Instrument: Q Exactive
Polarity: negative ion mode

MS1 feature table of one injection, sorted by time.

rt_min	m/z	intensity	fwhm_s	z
10.35	208.047	5.0e4	24	-
10.35	288.976	4.9e4	6	-
10.35	185.155	4.4e4	18	-
10.35	350.042	4.0e4	6	-
10.35	505.032	3.9e4	14	-
10.35	113.061	3.8e4	6	-
10.37	353.054	4.5e5	24	1
10.37	291.084	4.3e5	14	1
10.37	441.051	2.3e5	17	-
10.37	405.030	1.6e5	24	-
10.37	345.024	1.1e5	12	-
10.37	487.021	4.3e4	12	-
10.37	423.040	3.7e5	15	-
10.37	191.011	2.0e5	14	-
10.37	130.999	1.9e5	30	-
10.37	191.029	1.8e5	12	-
10.37	343.029	1.4e5	18	-
10.37	443.015	1.3e5	13	-
10.37	129.025	1.1e5	20	-
10.37	361.040	1.0e5	21	-
10.37	190.951	9.9e4	11	-
10.37	146.983	9.0e4	6	-
10.37	281.028	8.7e4	20	-
10.37	90.028	7.0e4	17	-
10.37	124.020	4.2e4	9	-
10.39	239.017	7.0e4	10	-
10.40	231.052	1.3e5	15	-
10.40	294.994	8.3e4	24	-
10.40	249.027	7.2e4	14	-
10.40	390.983	7.0e4	12	-
10.40	393.039	5.5e4	18	-
10.40	180.990	5.2e4	36	-
10.40	206.031	4.8e4	11	-
10.40	157.014	4.6e4	11	-
10.40	442.055	4.4e4	11	-
10.40	246.028	4.3e4	11	-
10.42	341.074	3.7e5	36	1
10.42	251.018	4.7e4	18	-
10.42	174.962	1.2e5	8	-
10.42	191.090	1.0e5	34	-
10.42	541.085	4.6e4	14	-
10.45	424.043	2.4e5	23	-
10.45	147.036	8.5e4	14	-
10.45	191.008	6.4e4	11	-
10.45	498.104	5.2e4	21	-
10.45	422.076	4.5e4	12	-
10.45	127.077	4.0e4	11	-
10.47	455.086	5.7e4	17	-
10.47	372.972	4.1e4	21	-
10.47	349.034	1.4e5	12	-
10.47	399.045	6.6e4	12	-
10.47	146.025	6.0e4	11	-
10.47	417.053	5.9e4	10	-
10.47	124.041	4.9e4	14	-
10.47	439.035	4.3e4	17	-
10.47	104.036	3.9e4	27	-
10.47	136.041	3.8e4	11	-
10.50	185.119	4.8e4	26	-
10.52	140.012	2.5e5	18	-
10.52	158.010	4.4e4	6	-
10.52	102.056	3.8e4	9	-
10.55	154.015	6.3e4	39	-
10.57	127.004	4.3e5	9	-
10.57	152.981	1.5e5	30	-
10.57	178.033	4.1e4	14	-
10.60	175.017	2.7e5	15	-
10.60	421.025	1.1e5	12	-
10.60	437.020	8.4e4	12	-
10.60	231.028	7.4e4	14	-
10.60	318.047	5.5e4	14	-
10.60	459.001	3.9e4	11	-
10.62	373.040	9.2e4	12	-
10.62	76.970	2.5e5	40	-
10.62	152.036	5.4e4	35	-
10.62	201.052	4.7e4	8	-
10.62	175.002	3.9e4	8	-
10.65	96.978	1.2e5	78	-
10.65	175.089	1.0e5	9	-
10.65	172.958	8.4e4	35	-
10.65	140.036	5.4e4	14	-
10.65	127.040	5.2e4	26	-
10.65	144.067	5.0e4	30	-
10.65	157.015	4.5e4	8	-
10.65	310.989	4.5e4	12	-
10.67	261.110	2.6e5	11	-
10.67	355.053	1.0e5	13	-
10.67	371.048	5.7e4	24	1
10.67	185.010	3.9e5	35	-
10.67	103.004	3.1e5	33	-
10.67	166.055	2.1e5	76	-
10.67	228.997	1.9e5	18	-
10.67	179.047	1.3e5	11	-
10.67	78.959	9.2e4	11	-
10.67	229.012	8.2e4	12	-
10.67	398.059	7.6e4	15	-
10.67	87.045	6.7e4	47	-
10.67	123.057	5.8e4	17	-
10.67	137.941	4.8e4	17	-
10.67	302.053	4.2e4	11	-
10.67	243.099	4.1e4	9	-
10.67	102.056	3.9e4	8	-
10.67	232.047	3.9e4	9	-
10.67	156.031	3.9e4	6	-
10.67	382.551	3.8e4	5	-
10.69	311.063	8.3e4	11	-
10.70	319.049	5.3e5	12	1
10.70	337.042	2.2e5	14	-
10.70	113.036	2.1e5	125	-
10.70	358.048	2.0e5	9	-
10.70	88.988	1.5e5	21	-
10.70	349.043	1.1e5	5	-
10.70	318.053	1.0e5	8	-
10.70	265.021	8.6e4	8	-
10.70	157.087	8.0e4	44	-
10.70	143.035	7.6e4	27	-
10.70	122.025	6.9e4	62	-
10.70	159.067	6.6e4	47	-
10.70	220.179	6.4e4	6	-
10.70	208.986	6.3e4	6	-
10.70	134.047	6.1e4	11	-
10.70	279.053	6.0e4	12	-
10.70	328.059	5.3e4	15	-
10.70	262.113	5.2e4	8	-
10.70	333.045	5.0e4	3	-
10.70	219.037	4.9e4	15	-
10.70	182.994	4.9e4	12	-
10.70	169.099	4.9e4	8	-
10.70	349.059	4.9e4	16	-
10.70	205.160	4.9e4	27	-
10.70	166.051	4.9e4	14	-
10.70	573.114	4.7e4	18	-
10.70	323.043	4.7e4	9	-
10.70	121.041	4.5e4	23	-
10.70	83.025	4.5e4	8	-
10.70	235.014	4.4e4	12	-
10.70	116.072	4.3e4	11	-
10.70	484.076	4.2e4	8	-
10.70	123.009	4.1e4	6	-
10.70	357.028	4.1e4	12	-
10.70	205.036	4.0e4	27	-
10.72	435.056	5.2e4	12	-
10.72	259.023	5.0e5	12	1
10.72	76.970	2.5e5	210	-
10.72	185.021	1.8e5	15	-
10.72	188.020	6.9e4	23	-
10.72	324.066	4.4e4	20	-
10.72	162.013	4.2e4	17	-
10.74	411.060	4.9e4	11	-
10.75	359.121	4.4e5	9	1
10.75	441.070	4.4e5	15	1
10.75	363.075	4.0e5	9	1
10.75	201.038	3.9e5	14	-
10.75	379.069	3.5e5	13	-
10.75	239.078	3.3e5	15	-
10.75	277.033	2.6e5	9	-
10.75	175.033	2.3e5	6	-
10.75	367.106	2.1e5	9	1
10.75	118.999	2.1e5	20	-
10.75	397.081	2.1e5	12	-
10.75	212.021	2.0e5	18	-
10.75	141.020	1.9e5	17	-
10.75	172.026	1.9e5	11	-
10.75	95.980	1.6e5	79	-
10.75	394.068	1.5e5	12	-
10.75	215.033	1.4e5	12	-
10.75	380.048	1.3e5	15	-
10.75	440.074	1.3e5	11	-
10.75	330.047	1.1e5	21	-
10.75	294.984	1.1e5	17	-
10.75	293.052	9.9e4	13	-
10.75	323.079	9.7e4	6	-
10.75	222.062	9.7e4	14	-
10.75	115.040	8.8e4	69	-
10.75	205.053	8.5e4	12	-
10.75	159.030	8.4e4	17	-
10.75	362.079	8.4e4	12	-
10.75	217.036	8.3e4	26	-
10.75	142.015	8.1e4	18	-
10.75	263.039	7.7e4	11	-
10.75	366.110	7.5e4	8	-
10.75	235.046	7.4e4	12	-
10.75	265.057	7.3e4	12	-
10.75	390.049	6.3e4	17	-
10.75	335.064	6.0e4	11	-
10.75	409.100	6.0e4	14	-
10.75	396.084	6.0e4	12	-
10.75	170.994	5.5e4	14	-
10.75	372.039	5.5e4	11	-
10.75	221.013	5.4e4	6	-
10.75	282.034	5.3e4	11	-
10.75	378.074	5.2e4	9	-
10.75	325.078	5.0e4	5	-
10.75	156.067	4.9e4	32	-
10.75	247.046	4.8e4	9	-
10.75	291.036	4.6e4	20	-
10.75	348.058	4.5e4	10	-
10.75	124.041	4.4e4	14	-
10.75	331.031	4.4e4	17	-
10.75	421.100	4.2e4	5	-
10.75	250.145	4.0e4	9	-
